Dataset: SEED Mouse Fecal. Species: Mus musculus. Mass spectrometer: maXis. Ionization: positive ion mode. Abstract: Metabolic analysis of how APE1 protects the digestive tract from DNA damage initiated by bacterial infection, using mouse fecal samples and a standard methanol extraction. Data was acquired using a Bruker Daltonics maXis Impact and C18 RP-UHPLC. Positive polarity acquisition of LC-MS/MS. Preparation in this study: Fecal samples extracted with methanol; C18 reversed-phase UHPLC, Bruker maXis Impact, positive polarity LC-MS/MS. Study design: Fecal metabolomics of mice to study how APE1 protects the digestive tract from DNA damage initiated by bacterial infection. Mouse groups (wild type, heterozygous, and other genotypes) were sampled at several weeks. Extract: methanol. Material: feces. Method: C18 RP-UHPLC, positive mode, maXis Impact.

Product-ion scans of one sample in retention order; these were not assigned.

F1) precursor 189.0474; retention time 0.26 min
{"Mz": [83.0096, 84.0826, 85.0253, 100.0377, 101.0201, 102.0201, 103.0181, 111.0159, 118.0468, 119.0309, 120.0315, 121.0290, 129.0151, 137.0409, 139.0390, 144.1127, 147.0255, 148.0248, 165.0361],
 "abundance": [357, 78, 115, 45, 1000, 65, 113, 136, 47, 723, 86, 98, 340, 338, 68, 41, 323, 41, 84]}

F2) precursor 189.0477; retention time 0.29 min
{"Mz": [83.0101, 84.0814, 85.0084, 85.0260, 98.9871, 100.0366, 101.0206, 102.0219, 103.0180, 111.0156, 119.0310, 120.0323, 121.0289, 129.0147, 130.0148, 137.0416, 138.0435, 147.0258, 165.0364],
 "abundance": [390, 73, 43, 106, 55, 46, 1000, 111, 93, 163, 658, 64, 101, 251, 46, 389, 43, 195, 51]}

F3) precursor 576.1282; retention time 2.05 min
{"Mz": [105.0348, 174.0232, 180.0686, 192.0346, 210.0444, 218.0130, 219.0150, 228.0551, 236.0239, 237.0266, 254.0345, 255.0377, 272.0469, 309.0916, 310.0963, 327.1030, 328.1051, 345.1125, 346.1191, 353.0784, 358.0600, 371.0897, 397.0714, 398.0741, 399.0771, 415.0817, 416.0862],
 "abundance": [93, 258, 46, 348, 326, 598, 75, 177, 748, 82, 910, 90, 215, 125, 55, 374, 64, 237, 50, 113, 45, 125, 1000, 244, 41, 840, 164]}

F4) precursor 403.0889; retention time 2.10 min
{"Mz": [105.0343, 134.0606, 147.0436, 162.0552, 180.0384, 196.0274, 223.0967, 224.0312, 224.0905, 225.0334, 225.0805, 225.1096, 282.0720, 295.1031, 300.0854, 383.0823],
 "abundance": [342, 53, 65, 44, 55, 51, 89, 1000, 215, 80, 68, 65, 102, 132, 117, 62]}

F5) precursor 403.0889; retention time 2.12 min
{"Mz": [70.0640, 81.0353, 105.0338, 110.0700, 123.0460, 162.0551, 174.0233, 175.1219, 178.0174, 180.0597, 187.1389, 198.0528, 223.1057, 224.0307, 224.0903, 225.0302, 225.0717, 225.1049, 243.0428, 254.0323, 295.0985, 300.0853, 339.0918, 344.0727, 383.0786],
 "abundance": [46, 47, 452, 49, 58, 115, 53, 49, 47, 66, 40, 48, 107, 1000, 147, 116, 48, 71, 40, 52, 169, 64, 86, 58, 49]}

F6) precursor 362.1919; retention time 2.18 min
{"Mz": [105.0340, 106.0369, 107.0447, 180.0653, 181.0699, 203.1043],
 "abundance": [1000, 488, 54, 286, 143, 62]}

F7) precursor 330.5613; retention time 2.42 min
{"Mz": [84.0819, 144.0457, 162.0556, 163.0587, 184.0086, 190.0511, 200.0023, 202.0179, 210.0455, 220.0293, 238.0414, 246.0083, 254.0346, 256.0501, 264.0190, 282.0283],
 "abundance": [42, 49, 1000, 109, 44, 50, 46, 112, 44, 93, 65, 194, 40, 59, 173, 216]}

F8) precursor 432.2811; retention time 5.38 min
{"Mz": [95.0825, 97.0652, 99.0468, 107.0851, 109.1015, 110.0983, 121.1017, 123.0801, 124.1132, 132.0165, 133.1041, 135.1158, 139.0495, 145.1039, 147.1163, 149.0977, 149.1328, 157.1016, 159.1192, 161.1335, 163.1135, 171.1175, 172.1199, 173.1282, 175.1458, 187.1479, 203.1801, 211.0925, 223.1834, 393.2732, 395.2966, 397.3104, 413.3100, 414.3012, 430.2835, 432.2851],
 "abundance": [285, 317, 268, 743, 520, 675, 412, 431, 374, 271, 295, 361, 352, 504, 510, 431, 458, 545, 642, 266, 260, 390, 401, 361, 352, 341, 268, 285, 531, 314, 282, 274, 528, 282, 550, 1000]}

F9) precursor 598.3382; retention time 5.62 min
{"Mz": [162.0558, 163.0591, 188.0708, 190.0501, 191.0534, 208.0608, 209.0657, 337.2519, 355.2631],
 "abundance": [1000, 125, 42, 456, 56, 635, 81, 83, 145]}

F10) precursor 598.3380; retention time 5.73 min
{"Mz": [162.0555, 163.0583, 190.0511, 191.0527, 208.0611, 209.0649, 355.2630],
 "abundance": [1000, 104, 418, 46, 568, 57, 54]}

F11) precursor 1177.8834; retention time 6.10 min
{"Mz": [339.2690, 357.2795, 358.2828, 375.2899, 376.2930, 785.5912, 786.5945],
 "abundance": [61, 1000, 257, 166, 44, 117, 64]}

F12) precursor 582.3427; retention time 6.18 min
{"Mz": [146.0607, 147.0642, 174.0556, 175.0589, 192.0663, 193.0694, 245.1545, 355.2637, 356.2676],
 "abundance": [1000, 106, 699, 86, 864, 110, 56, 657, 184]}

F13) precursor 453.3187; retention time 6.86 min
{"Mz": [97.0658, 107.0841, 109.1012, 115.0380, 119.0860, 121.0640, 121.0999, 123.0435, 123.0800, 123.1177, 135.1186, 137.0585, 137.0955, 139.0757, 145.1033, 147.1149, 151.0753, 153.0910, 165.0888, 175.1475, 177.0897, 181.0851, 187.1504, 189.1653, 191.1058, 193.1213, 209.0777, 215.1828, 223.0959, 237.1494, 245.1587, 251.1264, 317.2445, 357.2822, 451.2747, 453.3153],
 "abundance": [67, 68, 66, 110, 78, 69, 69, 140, 64, 80, 94, 66, 48, 56, 53, 59, 100, 55, 132, 52, 50, 76, 68, 73, 52, 51, 85, 51, 61, 47, 51, 74, 46, 138, 50, 1000]}

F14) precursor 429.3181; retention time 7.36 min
{"Mz": [85.0306, 109.1024, 121.1004, 123.0442, 123.0808, 137.0602, 137.0957, 151.0728, 161.1330, 165.0910, 166.0948, 179.1060, 205.1246, 311.2962, 312.2990, 429.3177],
 "abundance": [20, 28, 14, 16, 17, 15, 27, 16, 15, 342, 34, 17, 19, 57, 14, 1000]}

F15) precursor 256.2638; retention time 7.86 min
{"Mz": [97.0619, 102.0922, 105.0702, 107.0835, 109.0633, 116.0562, 117.0720, 119.0868, 123.0423, 123.0795, 133.1032, 135.1158, 137.0962, 159.1167, 256.2624],
 "abundance": [58, 73, 57, 65, 72, 53, 57, 82, 65, 120, 61, 82, 147, 73, 1000]}

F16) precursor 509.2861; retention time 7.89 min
{"Mz": [99.0428, 107.0879, 109.0992, 123.0426, 123.0799, 137.0599, 149.0951, 163.0731, 163.1461, 165.0870, 177.0880, 179.0668, 181.0843, 191.0686, 193.0830, 195.0962, 207.1022, 209.0764, 221.1176, 223.0951, 237.1058, 247.1300, 251.1253, 256.2696, 263.1224, 265.1060, 267.1188, 271.1109, 281.1337, 295.1529, 309.1671, 339.1784, 506.3170, 507.2430, 507.2894, 509.2847],
 "abundance": [35, 37, 29, 64, 74, 40, 27, 36, 29, 43, 29, 44, 51, 36, 42, 40, 32, 43, 26, 31, 37, 33, 63, 32, 29, 32, 63, 40, 28, 34, 26, 26, 28, 43, 42, 1000]}

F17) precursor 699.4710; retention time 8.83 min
{"Mz": [99.0431, 113.0591, 117.0911, 123.0412, 123.0808, 137.0574, 175.1350, 177.0903, 181.0835, 193.0838, 195.1007, 197.0782, 209.0771, 211.0922, 223.0935, 235.1308, 237.1091, 251.1256, 253.1029, 255.1207, 267.1191, 279.1184, 295.1132, 295.1512, 311.1500, 313.1913, 325.1651, 329.1578, 331.2082, 337.1600, 341.1518, 385.1859, 389.2480, 447.2896, 697.3376, 699.4699],
 "abundance": [22, 24, 48, 61, 35, 45, 35, 25, 59, 31, 27, 42, 41, 29, 23, 24, 49, 26, 33, 40, 27, 25, 21, 22, 30, 23, 24, 38, 24, 26, 21, 23, 36, 40, 37, 1000]}

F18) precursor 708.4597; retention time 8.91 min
{"Mz": [115.0768, 117.0894, 123.0411, 137.0577, 157.1281, 166.0905, 175.1319, 181.0826, 183.0628, 193.0841, 195.0979, 197.0793, 209.0765, 211.0945, 221.1139, 237.1083, 251.1242, 253.1428, 255.1184, 269.1351, 283.1109, 311.1432, 323.1472, 329.1556, 349.1897, 353.1892, 357.1446, 367.1745, 369.1881, 381.1844, 395.2023, 397.1871, 403.1951, 705.4539, 705.5238, 708.4556],
 "abundance": [58, 85, 208, 74, 49, 36, 36, 74, 56, 75, 49, 97, 102, 42, 37, 104, 60, 56, 74, 53, 48, 51, 55, 89, 49, 39, 36, 52, 45, 49, 36, 35, 117, 68, 63, 1000]}

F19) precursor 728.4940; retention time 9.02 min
{"Mz": [99.0815, 115.0766, 117.0900, 123.0414, 133.0862, 137.0557, 157.1217, 175.1316, 181.0826, 183.0638, 186.1221, 193.0825, 195.0984, 197.0759, 209.0771, 211.0919, 223.0954, 233.1731, 237.1095, 251.1277, 253.1043, 255.1195, 325.1583, 329.1552, 367.1683, 369.1848, 385.1781, 387.1984, 389.2520, 409.2193, 447.2891, 505.3282, 563.3724, 621.4097, 679.4586, 728.4924],
 "abundance": [26, 22, 64, 66, 34, 35, 29, 40, 42, 24, 21, 19, 45, 38, 51, 32, 29, 22, 30, 21, 24, 35, 23, 35, 21, 35, 25, 20, 32, 20, 45, 21, 26, 22, 30, 1000]}

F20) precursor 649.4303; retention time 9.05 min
{"Mz": [99.0823, 117.0901, 123.0411, 123.0805, 133.0831, 137.0585, 165.0881, 175.1310, 179.0696, 181.0853, 183.0634, 193.0829, 195.0999, 197.0767, 209.0769, 211.0925, 223.0940, 237.1142, 253.1458, 255.1188, 295.1498, 309.1344, 311.1443, 313.1619, 313.1974, 329.1552, 331.2052, 341.1534, 389.2467, 393.2616, 403.1947, 447.2863, 505.3315, 647.3246, 647.4670, 649.4214],
 "abundance": [38, 83, 157, 41, 40, 54, 39, 49, 52, 57, 48, 70, 71, 90, 76, 55, 48, 44, 38, 81, 40, 44, 45, 42, 40, 111, 38, 70, 51, 40, 52, 60, 51, 50, 88, 1000]}

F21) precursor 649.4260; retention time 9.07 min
{"Mz": [117.0887, 123.0415, 133.0852, 137.0566, 137.0959, 175.1331, 179.0643, 181.0818, 193.0851, 195.0971, 197.0779, 209.0768, 211.0928, 221.1138, 251.1220, 253.1059, 255.1197, 267.1203, 269.1358, 271.1132, 309.1268, 311.1471, 313.1966, 329.1543, 330.1616, 341.1561, 343.1709, 345.1475, 389.2509, 393.2036, 447.2949, 505.3333, 563.3849, 646.5087, 647.4654, 649.4204],
 "abundance": [51, 91, 69, 92, 47, 90, 47, 105, 52, 54, 124, 80, 53, 63, 49, 71, 72, 66, 57, 95, 48, 51, 70, 161, 54, 60, 59, 50, 61, 50, 80, 75, 48, 51, 113, 1000]}

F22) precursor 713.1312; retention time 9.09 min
{"Mz": [89.0604, 99.0793, 115.0740, 117.0911, 123.0420, 133.0853, 137.0578, 163.0733, 175.1330, 177.0870, 181.0849, 183.0625, 193.0809, 195.0619, 195.0982, 197.0798, 209.0766, 211.0947, 223.0932, 237.1128, 253.1075, 255.1172, 267.1211, 271.1140, 295.1474, 311.1470, 327.1403, 329.1551, 367.1727, 369.1856, 381.1884, 385.1838, 393.2032, 397.1803, 711.4301, 713.1289],
 "abundance": [36, 34, 40, 53, 107, 60, 44, 32, 25, 24, 57, 24, 25, 25, 28, 50, 39, 29, 30, 31, 23, 58, 41, 23, 34, 33, 26, 34, 28, 41, 31, 36, 24, 28, 25, 1000]}

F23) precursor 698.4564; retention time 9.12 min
{"Mz": [87.0443, 89.0594, 117.0926, 123.0416, 123.0813, 133.0859, 137.0573, 175.1333, 181.0822, 193.0825, 195.0993, 197.0769, 209.0780, 211.0932, 221.1161, 223.0928, 235.1325, 237.1088, 239.0865, 251.1219, 255.1205, 267.1186, 269.1346, 295.1522, 307.1502, 311.1420, 313.1588, 325.1636, 329.1541, 337.1583, 341.1566, 345.2038, 397.1858, 399.1937, 403.1931, 698.4512],
 "abundance": [28, 25, 28, 82, 33, 57, 69, 26, 73, 31, 64, 55, 47, 26, 33, 30, 28, 67, 26, 26, 27, 54, 25, 35, 26, 25, 33, 38, 34, 25, 44, 25, 28, 30, 28, 1000]}

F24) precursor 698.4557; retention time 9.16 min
{"Mz": [115.0764, 117.0927, 123.0409, 123.0808, 133.0853, 137.0575, 166.0904, 175.1337, 181.0842, 193.0859, 195.0973, 197.0784, 207.0986, 209.0765, 223.0934, 237.1093, 251.1235, 253.1020, 255.1186, 267.1201, 295.1482, 307.1532, 309.1649, 313.1631, 329.1556, 337.1624, 341.1605, 367.1755, 381.1860, 383.2015, 385.1804, 389.2484, 397.1793, 505.3319, 563.3767, 698.4526],
 "abundance": [30, 36, 119, 31, 30, 65, 29, 49, 61, 31, 31, 71, 29, 40, 41, 40, 48, 50, 44, 42, 41, 28, 30, 33, 69, 45, 31, 29, 45, 31, 34, 42, 41, 46, 28, 1000]}

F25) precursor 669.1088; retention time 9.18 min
{"Mz": [99.0797, 115.0748, 117.0910, 123.0417, 123.0807, 137.0563, 163.0738, 164.0810, 175.1329, 177.1085, 179.0682, 179.1043, 181.0824, 193.0837, 195.0995, 197.0779, 209.0773, 211.0947, 221.1139, 223.0935, 233.1765, 237.1081, 251.1276, 255.1210, 265.1030, 313.1619, 323.1454, 325.1664, 329.1554, 353.1943, 369.1909, 447.2931, 519.3271, 667.3355, 667.3955, 669.1033],
 "abundance": [38, 30, 51, 93, 48, 43, 29, 26, 30, 27, 31, 30, 58, 42, 29, 51, 52, 29, 30, 31, 28, 52, 30, 32, 30, 33, 28, 35, 59, 34, 35, 36, 27, 34, 35, 1000]}

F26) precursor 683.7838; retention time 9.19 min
{"Mz": [89.0603, 99.0812, 117.0917, 121.0619, 123.0423, 137.0578, 175.1321, 179.1044, 181.0838, 193.0835, 195.0994, 197.0786, 209.0766, 211.0948, 221.1186, 223.0938, 237.1085, 239.0884, 251.1273, 253.1043, 255.1203, 267.1204, 271.1183, 313.1983, 325.1608, 329.1550, 337.1613, 341.1556, 357.1517, 369.1889, 375.2210, 389.2512, 447.2863, 505.3318, 681.3654, 683.7796],
 "abundance": [29, 34, 36, 24, 120, 50, 55, 39, 66, 25, 58, 52, 48, 37, 32, 32, 44, 26, 43, 36, 44, 28, 30, 26, 34, 50, 26, 30, 32, 35, 25, 39, 34, 35, 26, 1000]}

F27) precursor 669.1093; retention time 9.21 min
{"Mz": [99.0797, 115.0748, 117.0901, 123.0415, 123.1171, 137.0575, 157.1195, 175.1324, 179.0687, 181.0849, 193.0842, 195.0975, 197.0777, 209.0793, 211.0933, 221.1141, 235.1346, 237.1102, 253.1049, 255.1210, 293.1381, 309.1290, 311.1405, 323.1438, 329.1567, 351.1746, 353.1968, 365.1909, 367.1675, 389.2515, 393.2084, 505.3272, 563.3722, 667.3155, 667.3636, 669.1023],
 "abundance": [30, 33, 54, 83, 30, 51, 28, 45, 28, 29, 47, 48, 38, 38, 43, 28, 31, 64, 27, 37, 28, 35, 47, 33, 44, 42, 26, 26, 32, 49, 36, 36, 44, 27, 34, 1000]}

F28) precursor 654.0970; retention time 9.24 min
{"Mz": [109.1003, 115.0739, 117.0911, 123.0413, 133.0856, 137.0561, 144.0767, 157.1228, 175.1316, 181.0844, 193.0836, 195.0987, 197.0768, 209.0795, 211.0942, 223.0926, 233.1723, 237.1090, 253.1027, 255.1169, 295.1510, 309.1310, 311.1466, 313.1610, 325.1637, 329.1563, 349.1757, 353.1573, 365.1870, 389.2415, 393.2009, 447.2852, 505.3257, 563.3640, 651.3212, 654.0922],
 "abundance": [40, 41, 50, 140, 37, 60, 29, 33, 70, 56, 40, 39, 55, 59, 43, 34, 41, 32, 36, 40, 31, 28, 34, 31, 35, 63, 36, 40, 39, 40, 31, 50, 36, 31, 30, 1000]}

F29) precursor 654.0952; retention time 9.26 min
{"Mz": [115.0736, 117.0914, 123.0411, 133.0845, 137.0578, 157.1230, 181.0819, 191.0680, 193.0810, 195.0969, 197.0796, 209.0772, 211.0969, 221.1128, 223.0929, 237.1102, 239.0895, 253.1018, 255.1197, 269.1349, 271.1138, 281.1320, 291.1508, 293.1691, 295.1488, 313.1617, 329.1553, 349.1798, 389.2428, 407.2310, 447.2902, 505.3160, 563.3677, 581.3450, 621.3980, 654.0920],
 "abundance": [31, 60, 144, 42, 48, 31, 70, 29, 45, 44, 48, 65, 30, 38, 54, 50, 29, 39, 45, 30, 30, 32, 31, 43, 48, 29, 90, 37, 37, 31, 59, 53, 32, 36, 41, 1000]}

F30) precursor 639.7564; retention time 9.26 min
{"Mz": [113.0597, 117.0914, 123.0418, 123.0792, 137.0578, 153.0513, 175.1318, 179.1033, 181.0847, 193.0836, 197.0763, 209.0801, 211.0915, 221.1119, 235.1289, 237.1090, 255.1188, 271.1143, 281.1346, 295.1494, 323.1440, 329.1548, 331.2083, 337.1585, 341.1570, 349.1814, 367.2153, 375.2307, 381.1843, 389.2489, 396.2405, 424.2525, 447.2910, 563.3720, 637.3737, 639.7499],
 "abundance": [26, 36, 101, 43, 72, 29, 44, 27, 57, 29, 70, 56, 28, 41, 31, 46, 36, 29, 36, 37, 33, 80, 33, 32, 43, 29, 29, 29, 28, 41, 34, 26, 63, 42, 27, 1000]}

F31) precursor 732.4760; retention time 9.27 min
{"Mz": [87.0431, 89.0599, 99.0799, 115.0760, 117.0901, 123.0410, 123.0782, 133.0851, 137.0578, 139.0713, 157.1209, 166.0884, 175.1312, 177.1132, 181.0826, 193.0825, 197.0779, 223.0934, 237.1087, 253.1060, 255.1201, 267.1170, 269.1369, 283.1146, 295.1465, 311.1431, 323.1472, 325.1593, 329.1545, 341.1557, 353.1936, 369.1834, 387.1944, 554.5081, 729.5196, 732.4747],
 "abundance": [24, 27, 23, 25, 31, 53, 20, 18, 30, 21, 29, 19, 30, 29, 38, 36, 48, 28, 22, 25, 37, 25, 21, 25, 20, 21, 18, 19, 38, 27, 23, 28, 36, 20, 20, 1000]}

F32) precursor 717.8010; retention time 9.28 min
{"Mz": [89.0599, 97.0643, 99.0811, 115.0743, 117.0913, 123.0411, 133.0840, 137.0567, 175.1340, 181.0828, 193.0814, 195.0977, 197.0778, 209.0782, 211.0948, 233.1740, 237.1088, 255.1170, 267.1201, 271.1135, 329.1574, 341.1560, 369.1881, 385.1803, 387.1953, 397.1837, 399.1950, 403.1908, 413.1734, 476.2892, 609.3732, 695.4540, 697.4269, 715.5192, 716.2031, 717.7989],
 "abundance": [31, 18, 37, 30, 63, 71, 29, 54, 22, 30, 39, 24, 49, 29, 24, 20, 22, 34, 26, 23, 34, 19, 27, 22, 20, 32, 29, 22, 17, 18, 18, 19, 18, 27, 19, 1000]}

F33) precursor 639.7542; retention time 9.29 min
{"Mz": [97.0644, 115.0770, 117.0890, 121.0602, 123.0412, 123.1186, 133.0867, 137.0563, 157.1202, 163.0740, 179.0659, 181.0832, 193.0836, 195.0985, 197.0777, 209.0771, 211.0938, 221.1109, 223.0945, 235.1285, 237.1066, 255.1163, 267.1186, 285.1266, 309.1648, 323.1467, 329.1548, 337.1608, 341.1545, 381.1884, 389.2468, 447.2905, 454.2751, 563.3721, 637.3902, 639.7489],
 "abundance": [40, 47, 36, 39, 84, 56, 39, 54, 37, 39, 43, 73, 39, 81, 78, 68, 53, 33, 41, 30, 53, 48, 37, 33, 46, 48, 58, 45, 44, 38, 42, 36, 39, 32, 33, 1000]}

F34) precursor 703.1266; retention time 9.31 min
{"Mz": [97.0626, 99.0809, 115.0762, 117.0908, 123.0410, 133.0857, 137.0573, 175.1328, 177.1119, 181.0829, 195.0963, 197.0770, 209.0749, 211.0932, 221.1125, 223.0920, 237.1074, 255.1187, 269.1377, 323.1401, 325.1613, 329.1559, 341.1538, 345.1487, 349.1893, 353.1934, 377.2183, 381.1848, 383.1647, 385.1799, 403.1934, 447.2911, 551.3323, 669.3967, 701.5507, 703.1217],
 "abundance": [19, 25, 21, 48, 45, 27, 42, 37, 24, 38, 33, 48, 33, 30, 24, 27, 29, 38, 19, 21, 21, 40, 28, 25, 22, 19, 21, 20, 22, 36, 21, 20, 22, 21, 36, 1000]}

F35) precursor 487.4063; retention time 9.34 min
{"Mz": [95.0841, 97.0647, 109.0643, 109.1004, 111.0799, 121.1014, 123.0407, 123.0800, 124.0455, 125.0585, 137.0557, 139.0743, 163.0756, 165.0919, 177.0898, 179.0670, 181.0823, 183.0606, 195.0992, 197.0769, 207.0959, 209.0772, 209.1101, 211.0922, 223.0927, 235.1270, 237.1064, 237.1464, 239.1236, 255.1166, 283.1178, 295.1498, 307.1477, 485.2698, 485.3910, 487.4071],
 "abundance": [16, 32, 44, 33, 17, 17, 54, 75, 18, 25, 26, 23, 16, 27, 18, 22, 65, 42, 22, 60, 18, 93, 16, 25, 40, 18, 32, 20, 20, 37, 29, 15, 16, 23, 122, 1000]}

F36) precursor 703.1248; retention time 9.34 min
{"Mz": [89.0592, 115.0741, 117.0908, 123.0405, 123.0791, 137.0557, 175.1328, 181.0824, 193.0823, 195.0983, 197.0760, 209.0766, 211.0927, 223.0912, 235.1289, 237.1083, 253.1017, 255.1194, 295.1472, 329.1529, 341.1543, 357.1494, 385.1802, 389.2533, 399.1963, 447.2882, 505.3285, 621.4119, 699.5482, 700.5409, 701.3344, 701.3657, 701.4371, 701.5321, 701.5591, 703.1204],
 "abundance": [25, 32, 54, 42, 52, 43, 33, 33, 38, 34, 51, 44, 31, 26, 25, 27, 33, 52, 29, 52, 30, 22, 34, 22, 29, 29, 22, 21, 25, 33, 22, 23, 22, 25, 31, 1000]}

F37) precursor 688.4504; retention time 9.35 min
{"Mz": [87.0432, 89.0595, 115.0758, 117.0904, 121.0623, 123.0405, 123.0783, 123.1165, 133.0852, 137.0568, 175.1330, 179.1054, 181.0827, 193.0826, 195.0998, 197.0766, 209.0767, 237.1087, 251.1252, 253.0998, 253.1368, 255.1173, 271.1135, 283.1106, 307.1465, 311.1454, 329.1541, 369.1832, 389.2460, 411.2356, 469.2802, 683.4061, 685.4252, 685.5143, 686.4290, 688.4459],
 "abundance": [35, 32, 33, 60, 33, 66, 36, 27, 45, 62, 36, 26, 55, 35, 40, 34, 25, 56, 24, 27, 27, 49, 32, 26, 25, 24, 70, 29, 37, 28, 24, 24, 58, 41, 35, 1000]}

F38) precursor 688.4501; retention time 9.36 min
{"Mz": [87.0432, 115.0732, 117.0904, 123.0404, 123.0793, 133.0839, 137.0563, 157.1204, 175.1309, 179.0668, 181.0814, 193.0811, 195.0970, 197.0764, 209.0762, 211.0918, 237.1070, 255.1177, 267.1172, 295.1514, 311.1424, 313.1602, 325.1571, 327.1730, 329.1539, 369.1852, 381.1844, 385.1826, 389.2456, 447.2864, 505.3283, 621.4086, 669.3969, 685.4225, 685.5246, 688.4446],
 "abundance": [23, 38, 68, 111, 23, 39, 72, 34, 35, 28, 75, 48, 55, 74, 53, 34, 33, 78, 27, 32, 33, 30, 24, 25, 55, 25, 24, 43, 32, 28, 27, 24, 24, 31, 36, 1000]}

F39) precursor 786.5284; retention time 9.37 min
{"Mz": [99.0792, 115.0749, 117.0907, 123.0416, 133.0846, 137.0562, 157.1018, 157.1188, 175.1308, 177.1120, 181.0829, 186.1214, 195.0971, 197.0786, 209.0797, 237.1084, 251.1205, 253.1036, 255.1201, 271.1115, 311.1447, 369.1832, 381.1820, 389.2465, 403.1871, 427.2235, 447.2885, 505.3285, 506.3266, 563.3741, 621.4102, 679.4512, 737.4890, 766.4930, 783.5158, 786.5289],
 "abundance": [11, 12, 26, 21, 16, 15, 10, 11, 33, 14, 21, 18, 16, 16, 16, 16, 12, 12, 11, 14, 12, 11, 11, 24, 12, 12, 29, 28, 13, 23, 13, 20, 17, 14, 10, 1000]}

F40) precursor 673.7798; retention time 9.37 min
{"Mz": [115.0749, 117.0892, 123.0402, 133.0850, 137.0568, 175.1300, 179.1031, 181.0823, 183.0625, 195.0984, 197.0760, 209.0765, 223.0943, 233.1712, 235.1292, 237.1044, 251.1209, 253.1014, 253.1377, 255.1215, 283.1114, 311.1430, 313.1572, 329.1532, 341.1526, 349.1947, 367.1983, 369.1827, 383.1998, 389.2440, 451.2479, 563.3689, 671.5032, 671.9240, 672.1671, 673.7700],
 "abundance": [43, 74, 126, 56, 53, 49, 32, 81, 33, 56, 92, 58, 31, 29, 35, 42, 32, 52, 28, 44, 29, 40, 66, 68, 40, 31, 28, 49, 28, 39, 30, 38, 55, 57, 141, 1000]}
